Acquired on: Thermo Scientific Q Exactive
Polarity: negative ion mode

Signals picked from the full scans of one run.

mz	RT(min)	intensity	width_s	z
841.999	7.26	2.1e5	8	-
72.923	7.26	2.0e5	6	-
942.013	7.26	2.0e5	6	-
835.509	7.26	1.6e5	6	-
732.664	7.26	1.6e5	6	-
904.258	7.26	1.4e5	6	-
984.006	7.26	1.4e5	7	-
756.504	7.26	1.4e5	21	-
532.993	7.26	1.3e5	13	-
748.336	7.26	1.2e5	7	-
428.319	7.26	8.7e5	26	-
783.006	7.26	6.7e5	21	1
838.671	7.26	6.6e5	20	-
693.335	7.26	6.2e5	19	-
462.324	7.26	4.9e5	18	-
657.999	7.26	3.9e5	2	-
642.995	7.26	3.9e5	6	-
588.660	7.26	3.3e5	4	-
479.325	7.26	3.1e5	18	-
549.996	7.26	2.4e5	19	-
695.664	7.26	2.2e5	4	-
622.664	7.26	2.1e5	15	-
328.982	7.26	1.9e5	10	-
483.985	7.26	1.4e5	6	-
275.481	7.27	7.5e5	26	-
500.987	7.27	7.2e5	18	-
586.663	7.27	2.6e5	16	-
944.511	7.27	2.2e5	3	-
643.661	7.27	2.2e5	4	-
99.009	7.27	2.1e5	12	-
644.326	7.27	1.8e5	4	-
946.507	7.27	1.5e5	4	2
489.989	7.27	1.4e5	10	-
332.478	7.27	9.0e5	26	-
836.674	7.27	8.2e5	17	-
641.664	7.27	5.3e5	16	-
978.680	7.27	4.6e5	4	-
944.011	7.27	4.6e5	4	-
804.001	7.27	3.8e5	3	-
838.504	7.27	2.4e5	20	-
675.002	7.27	2.2e5	9	-
874.671	7.27	2.0e5	6	-
729.003	7.27	1.9e5	18	2
977.350	7.27	1.8e5	12	-
696.996	7.27	1.6e5	21	-
929.008	7.27	1.4e5	5	-
925.011	7.27	1.4e5	9	-
495.662	7.27	1.3e5	5	-
467.981	7.28	1.4e5	22	-
499.989	7.28	2.0e5	21	-
930.261	7.29	1.5e5	9	-
948.006	7.29	1.3e5	4	-
943.344	7.29	1.2e5	4	-
130.957	7.29	6.4e5	206	-
317.162	7.29	3.8e5	8	-
587.994	7.29	3.6e5	19	-
978.015	7.29	2.9e5	4	-
166.018	7.29	2.1e5	8	-
511.999	7.29	1.5e5	27	-
143.027	7.30	1.4e5	4	-
597.494	7.30	4.5e5	25	-
500.655	7.31	1.3e5	6	-
170.024	7.33	1.4e5	20	-
124.973	7.33	1.3e5	7	-
124.991	7.34	7.2e5	7	-
198.954	7.36	1.6e5	9	-
198.934	7.37	1.5e5	27	-
200.931	7.37	1.7e5	27	-
96.922	7.39	3.8e5	30	-
130.889	7.39	3.2e5	6	-
108.902	7.39	1.9e5	14	-
167.989	7.39	1.6e5	11	-
330.919	7.39	1.3e5	6	-
208.934	7.39	4.1e5	4	-
110.899	7.39	1.3e5	24	-
132.886	7.39	1.2e5	5	-
128.892	7.40	2.8e5	7	1
80.965	7.40	2.0e5	11	-
220.971	7.40	2.0e5	5	-
256.039	7.41	4.0e5	6	1
164.839	7.41	2.4e5	5	-
210.931	7.41	1.7e5	4	-
155.911	7.41	7.5e5	4	1
152.035	7.41	2.3e5	170	-
849.317	7.41	2.0e5	6	1
150.056	7.41	1.9e5	12	-
159.905	7.41	1.3e5	4	-
116.972	7.42	8.9e5	20	-
168.066	7.42	7.7e5	12	-
118.969	7.42	3.0e5	17	-
162.842	7.42	2.6e5	4	-
240.099	7.42	1.8e5	9	-
327.993	7.42	1.7e5	4	-
140.986	7.42	3.4e5	7	-
319.140	7.42	3.1e5	17	1
406.167	7.42	1.7e5	8	-
110.976	7.42	1.5e5	11	-
122.025	7.42	1.4e5	5	-
166.051	7.43	1.7e5	26	-
161.842	7.43	1.2e5	8	-
94.965	7.44	6.4e5	20	-
189.034	7.44	3.2e5	6	-
273.066	7.44	9.7e5	5	1
179.038	7.44	6.4e5	5	-
111.020	7.44	4.8e5	37	-
261.055	7.44	3.6e5	6	1
228.028	7.44	3.4e5	9	-
272.034	7.44	2.2e5	6	-
110.025	7.44	2.1e5	10	-
87.045	7.45	9.7e5	167	-
309.043	7.45	8.2e5	5	1
191.019	7.45	4.2e5	9	1
83.025	7.45	3.6e5	50	-
85.029	7.45	3.2e5	106	-
158.846	7.45	3.1e5	8	-
257.819	7.45	2.4e5	3	-
255.822	7.45	2.1e5	3	-
367.045	7.45	1.7e5	6	-
280.036	7.45	1.4e5	6	-
813.341	7.45	9.3e5	8	-
303.146	7.45	7.6e5	11	1
173.004	7.45	4.1e5	121	-
193.815	7.45	2.2e5	17	-
232.975	7.45	1.9e5	14	-
121.031	7.45	1.9e5	14	-
166.833	7.45	1.6e5	7	-
267.091	7.45	1.4e5	22	-
230.025	7.45	1.3e5	9	-
226.012	7.46	8.8e5	11	-
98.025	7.46	4.0e5	32	-
135.895	7.46	3.8e5	16	-
224.067	7.46	3.8e5	8	1
194.046	7.46	2.1e5	11	-
296.029	7.46	1.3e5	8	-
237.061	7.46	3.2e5	17	1
192.030	7.46	2.4e5	10	-
111.009	7.46	2.2e5	17	-
115.076	7.47	9.3e5	328	-
258.055	7.47	5.8e5	8	-
99.009	7.47	3.5e5	44	-
228.009	7.47	3.2e5	10	-
173.009	7.47	3.1e5	14	-
131.035	7.47	3.0e5	24	-
214.020	7.47	2.2e5	11	-
148.040	7.47	2.1e5	13	-
112.988	7.47	1.5e5	11	-
136.891	7.47	9.9e5	16	-
303.083	7.47	9.5e5	11	1
240.036	7.47	6.5e5	26	-
814.344	7.47	5.6e5	8	1
294.032	7.47	3.5e5	7	-
113.024	7.47	2.9e5	24	-
132.900	7.47	1.7e5	14	-
336.062	7.47	1.4e5	7	-
137.892	7.47	1.4e5	15	-
152.884	7.47	1.3e5	19	-
177.040	7.48	5.1e5	19	1
330.089	7.48	3.0e5	11	1
321.051	7.48	1.4e5	9	-
117.004	7.48	1.2e5	34	-
138.020	7.48	6.1e5	73	-
153.868	7.48	4.3e5	10	-
129.056	7.48	3.7e5	146	-
155.865	7.48	2.6e5	10	-
233.154	7.48	1.4e5	185	-
115.004	7.48	1.4e5	19	-
150.886	7.48	1.3e5	17	-
171.139	7.49	4.6e5	564	-
211.946	7.49	4.2e5	14	-
135.050	7.49	3.9e5	17	-
172.842	7.49	1.5e5	5	-
185.154	7.50	1.3e5	379	-
107.036	7.50	1.5e5	16	-
157.123	7.51	8.5e5	349	-
126.905	7.51	4.8e5	99	-
201.802	7.51	4.5e5	16	-
72.009	7.51	2.7e5	76	-
86.025	7.51	2.4e5	124	-
227.201	7.51	1.6e5	372	-
146.025	7.51	1.5e5	86	-
95.025	7.52	2.0e5	143	-
149.045	7.52	1.6e5	20	-
327.114	7.53	9.0e5	13	-
266.089	7.53	7.8e5	13	-
236.005	7.53	2.7e5	33	-
253.031	7.53	2.0e5	34	-
143.108	7.55	6.8e5	253	-
129.019	7.55	4.3e5	26	-
71.013	7.55	3.5e5	74	-
199.170	7.56	3.4e5	349	-
105.046	7.57	1.7e5	14	-
254.015	7.58	9.9e5	97	-
141.070	7.58	1.3e5	13	-
101.061	7.59	9.4e5	199	-
87.009	7.59	5.9e5	72	-
189.858	7.59	3.3e5	21	-
141.868	7.59	1.2e5	18	-
139.984	7.61	4.8e5	17	-
121.944	7.61	2.6e5	48	-
119.947	7.63	6.9e5	54	-
179.038	7.64	7.2e5	13	-
187.861	7.64	4.9e5	21	-
193.013	7.67	2.1e5	16	-
119.017	7.68	8.9e5	79	-
114.020	7.68	1.5e5	353	-
632.301	7.69	2.0e5	10	1
307.112	7.70	3.2e5	28	-
255.088	7.70	1.3e5	17	-
435.152	7.71	1.7e5	16	-
129.092	7.71	3.9e5	225	-
140.962	7.72	1.3e5	15	-
220.032	7.74	2.6e5	18	-
130.051	7.75	5.0e5	17	-
114.031	7.77	2.8e5	17	-
97.004	7.78	1.7e5	19	-
105.046	7.78	1.4e5	23	-
155.010	7.80	3.6e5	24	1
185.043	7.81	1.3e5	17	-
214.995	7.81	1.2e5	14	-
141.070	7.82	1.5e5	15	-
104.043	7.85	4.5e5	18	-
141.070	8.04	1.5e5	2	-
140.963	8.06	1.6e5	8	-
115.007	8.14	2.5e5	224	-
214.022	8.14	1.6e5	13	-
254.080	8.17	5.7e5	14	1
303.081	8.17	2.1e5	14	-
151.026	8.17	5.9e5	13	-
276.061	8.17	1.3e5	13	-
162.042	8.18	6.8e5	22	-
141.070	8.21	1.6e5	7	-
146.082	8.21	1.8e5	14	-
300.106	8.22	1.6e5	13	-
140.964	8.23	1.7e5	6	-
267.073	8.32	3.3e5	25	-
223.020	8.34	2.6e5	60	-
147.045	8.40	4.3e5	6	-
140.964	8.42	1.6e5	10	-
141.072	8.44	1.7e5	4	-
123.989	8.44	3.9e5	51	-
137.036	8.46	2.2e5	20	-
164.140	8.46	1.8e5	4	-
160.061	8.49	7.2e5	15	-
141.070	8.49	1.8e5	6	-
127.001	8.50	2.8e5	73	-
152.996	8.50	1.7e5	14	-
147.045	8.50	6.8e5	7	-
164.006	8.51	1.4e5	3	-
147.045	8.54	8.3e5	3	-
140.963	8.55	1.9e5	17	-
215.103	8.56	1.4e5	13	-
116.035	8.56	9.2e5	16	-
130.051	8.57	8.1e5	15	1
141.070	8.57	1.9e5	4	-
350.084	8.58	1.9e5	12	-
74.024	8.59	1.7e5	26	-
116.051	8.62	2.5e5	22	-
204.086	8.63	9.7e5	23	1
164.140	8.64	3.3e5	8	-
285.085	8.64	1.7e5	21	-
140.964	8.64	1.6e5	9	-
583.202	8.65	6.5e5	12	-
158.061	8.65	3.2e5	22	1
166.078	8.66	1.7e5	29	-
141.069	8.67	1.7e5	7	-
72.009	8.67	2.6e5	6	-
204.064	8.67	1.6e5	35	-
584.205	8.67	1.5e5	12	1
234.975	8.68	2.5e5	56	1
165.069	8.68	1.9e5	28	1
340.033	8.68	1.8e5	20	-
166.075	8.68	1.6e5	28	-
148.048	8.68	1.2e5	29	-
246.074	8.70	7.1e5	21	-
203.023	8.71	3.6e5	47	1
202.026	8.72	2.6e5	45	1
164.004	8.74	3.5e5	2	-
164.140	8.76	3.3e5	2	1
122.025	8.76	1.5e5	197	-
213.012	8.76	1.9e5	7	-
141.070	8.76	1.6e5	7	-
122.033	8.77	2.1e5	201	-
173.082	8.78	1.4e5	16	-
119.017	8.79	8.2e5	5	-
101.024	8.79	4.5e5	10	-
150.017	8.80	1.3e5	11	-
123.902	8.80	1.3e5	31	-
361.075	8.80	6.2e5	10	-
350.109	8.80	4.6e5	10	-
144.030	8.80	4.5e5	17	1
185.022	8.80	4.2e5	9	-
422.022	8.80	2.4e5	12	-
339.048	8.81	4.6e5	9	1
88.004	8.81	1.9e5	199	-
111.020	8.81	1.5e5	101	-
191.031	8.82	1.6e5	10	-
99.045	8.82	1.3e5	11	-
527.133	8.82	2.9e5	11	1
107.036	8.82	1.4e5	5	-
132.057	8.82	1.3e5	3	-
261.028	8.82	1.2e5	7	-
287.034	8.82	1.2e5	10	-
419.047	8.83	2.7e5	10	1
342.083	8.83	1.3e5	8	-
146.046	8.84	1.0e6	9	1
199.037	8.84	8.8e5	9	1
188.076	8.84	2.9e5	8	-
221.066	8.84	2.7e5	9	-
259.073	8.84	1.5e5	10	-
322.069	8.84	1.4e5	11	-
105.019	8.85	5.9e5	10	-
173.056	8.85	2.0e5	8	-
128.081	8.85	1.8e5	7	-
126.020	8.85	1.8e5	19	-
145.050	8.85	1.4e5	13	-
165.019	8.86	6.7e5	8	1
250.068	8.86	4.0e5	7	-
359.026	8.86	4.0e5	10	-
675.095	8.86	3.6e5	6	1
72.009	8.86	2.6e5	6	-
173.093	8.86	2.0e5	9	-
294.094	8.86	1.9e5	8	-
131.035	8.86	1.7e5	13	-
436.969	8.86	1.3e5	4	-
382.053	8.86	1.2e5	10	-
279.094	8.86	3.0e5	7	1
135.030	8.87	6.7e5	10	-
122.022	8.87	1.2e5	41	-
306.040	8.88	1.9e5	7	-
99.926	8.88	1.2e5	10	-
165.040	8.88	2.7e5	11	-
95.980	8.88	1.7e5	34	-
136.892	8.89	5.8e5	11	1
135.895	8.89	2.4e5	9	-
116.929	8.90	7.0e5	12	-
76.970	8.91	1.9e5	26	-
172.958	8.91	1.5e5	53	-
194.906	8.91	1.2e5	9	-
132.900	8.91	1.2e5	9	-
147.045	8.92	7.7e5	8	-
72.009	8.93	2.7e5	5	-
176.984	8.93	1.3e5	44	-
235.953	8.94	1.5e5	37	-
91.030	8.94	1.2e5	2	-
96.977	8.94	1.2e5	44	-
141.070	8.95	1.3e5	8	-
130.039	8.95	9.0e5	2	-
130.134	8.95	7.8e5	4	-
184.025	8.95	1.5e5	14	-
179.038	8.96	7.8e5	78	-
105.046	8.97	1.7e5	86	-
140.035	8.98	1.5e5	17	-
158.939	8.99	1.2e5	15	-
209.949	8.99	2.2e5	12	-
130.137	8.99	1.6e5	4	-
101.024	9.00	3.9e5	4	-
83.025	9.00	3.8e5	25	-
130.133	9.03	2.9e5	3	-
179.038	9.04	7.9e5	25	-
121.031	9.06	2.2e5	67	-
94.925	9.07	1.2e5	33	-
283.264	9.08	3.6e5	60	-
265.075	9.08	2.2e5	157	-
140.964	9.08	1.3e5	10	-
281.248	9.08	1.2e5	1	-
106.041	9.08	7.4e5	3	1
123.989	9.08	3.4e5	23	-
357.109	9.08	1.8e5	12	-
119.947	9.09	3.6e5	11	-
242.078	9.09	6.2e5	26	-
161.108	9.09	3.7e5	252	-
105.019	9.09	1.3e5	4	-
302.099	9.10	1.5e5	21	-
188.046	9.11	1.6e5	26	-
119.947	9.13	3.5e5	2	-
130.042	9.13	2.7e5	2	-
72.009	9.13	2.5e5	8	-
121.944	9.13	1.5e5	52	-
106.041	9.13	4.5e5	2	-
135.971	9.13	3.8e5	76	-
141.069	9.14	1.4e5	5	-
226.075	9.15	4.5e5	28	-
92.928	9.15	2.0e5	17	-
272.099	9.15	1.4e5	27	1
96.970	9.15	5.9e5	3	-
101.024	9.15	4.4e5	9	-
119.947	9.15	3.9e5	31	-
126.905	9.17	3.8e5	8	-
131.084	9.17	6.3e5	53	1
170.080	9.17	3.8e5	37	1
214.070	9.17	2.0e5	32	-
171.102	9.17	1.6e5	200	-
261.182	9.18	2.5e5	20	-
306.049	9.18	2.1e5	53	-
132.091	9.19	8.1e5	36	-
283.164	9.19	2.7e5	21	-
72.009	9.19	2.3e5	2	-
98.949	9.19	1.7e5	87	-
141.071	9.19	1.5e5	17	-
255.233	9.21	5.9e5	354	-
